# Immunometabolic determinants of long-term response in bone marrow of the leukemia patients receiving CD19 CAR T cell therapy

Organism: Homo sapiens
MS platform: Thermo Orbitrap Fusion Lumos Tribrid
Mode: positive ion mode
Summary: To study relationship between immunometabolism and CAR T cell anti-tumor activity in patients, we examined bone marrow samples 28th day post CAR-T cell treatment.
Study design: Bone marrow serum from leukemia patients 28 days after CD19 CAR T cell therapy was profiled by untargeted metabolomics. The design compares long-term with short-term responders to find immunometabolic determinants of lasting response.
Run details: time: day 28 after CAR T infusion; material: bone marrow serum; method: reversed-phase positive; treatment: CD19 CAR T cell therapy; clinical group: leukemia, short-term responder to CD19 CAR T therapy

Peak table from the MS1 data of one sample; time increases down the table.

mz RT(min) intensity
178.2883 10.47 2.5e6
608.9491 10.47 1.8e6
681.9962 10.47 1.4e6
380.3007 10.47 1.0e6
379.2433 10.47 1.0e6
716.5228 10.47 8.2e5
209.0129 10.47 7.5e5
311.1625 10.48 2.3e6
690.4748 10.48 8.6e5
755.5427 10.48 7.2e5
688.5208 10.48 7.1e5
513.3872 10.49 1.2e6
320.6693 10.49 7.7e5
731.3039 10.49 7.5e5
754.5393 10.50 1.9e6
675.4707 10.50 1.2e6
626.2960 10.50 8.9e5
862.6449 10.50 7.7e5
699.1572 10.50 7.3e5
311.6618 10.51 4.1e6
100.0144 10.51 1.8e6
600.4683 10.51 1.7e6
101.0115 10.51 1.1e6
644.4947 10.51 1.1e6
144.9821 10.52 5.2e6
115.9640 10.52 3.6e6
681.4944 10.52 2.1e6
556.4419 10.52 2.0e6
586.4341 10.52 1.6e6
659.9836 10.52 9.8e5
178.2880 10.52 3.4e6
733.5107 10.52 1.2e6
732.5287 10.53 1.3e6
756.0185 10.53 9.1e5
737.5092 10.53 7.2e5
787.6038 10.54 2.2e6
659.4816 10.54 1.5e6
762.5313 10.54 7.9e5
279.2319 10.54 7.5e5
190.9988 10.55 5.6e6
221.1167 10.55 5.1e6
509.3350 10.55 4.9e6
221.6159 10.55 3.9e6
228.2324 10.55 3.8e6
331.7121 10.55 3.3e6
442.2717 10.55 2.8e6
441.7721 10.55 2.2e6
222.1145 10.55 2.2e6
512.4156 10.55 1.9e6
211.2057 10.55 1.7e6
465.3574 10.55 1.4e6
564.4212 10.55 1.4e6
285.2425 10.55 1.4e6
571.3704 10.55 1.2e6
508.1011 10.55 1.2e6
805.5574 10.55 1.1e6
115.9640 10.56 3.2e6
540.5354 10.56 2.2e6
190.0009 10.56 1.9e6
293.8855 10.56 1.2e6
447.3470 10.56 9.0e5
733.0306 10.56 7.4e5
122.0964 10.57 2.4e6
468.3895 10.57 2.0e6
716.2940 10.57 9.8e5
722.4993 10.57 9.4e5
733.1811 10.57 9.3e5
394.3164 10.57 8.7e5
442.3893 10.57 7.8e5
397.3316 10.57 7.1e5
508.3398 10.58 1.6e6
424.3635 10.58 1.5e6
637.4682 10.58 1.2e6
678.4729 10.59 1.1e6
687.2766 10.59 1.1e6
350.2900 10.59 9.9e5
711.9939 10.59 9.1e5
718.5040 10.59 8.9e5
760.5212 10.59 8.8e5
564.9227 10.59 8.7e5
742.7117 10.59 8.7e5
687.0775 10.59 7.8e5
766.0268 10.59 7.1e5
808.5817 10.60 3.8e6
464.3136 10.60 1.5e6
777.5352 10.60 8.7e5
754.3193 10.60 7.7e5
795.5447 10.60 7.2e5
178.2876 10.61 3.7e6
687.4743 10.61 1.1e6
679.4479 10.61 9.7e5
885.4927 10.61 8.6e5
741.5099 10.61 7.7e5
725.3010 10.61 7.4e5
810.5981 10.62 1.4e6
711.4929 10.62 1.1e6
734.5049 10.62 1.0e6
831.5697 10.62 8.7e5
817.5587 10.62 7.4e5
334.9120 10.63 1.9e6
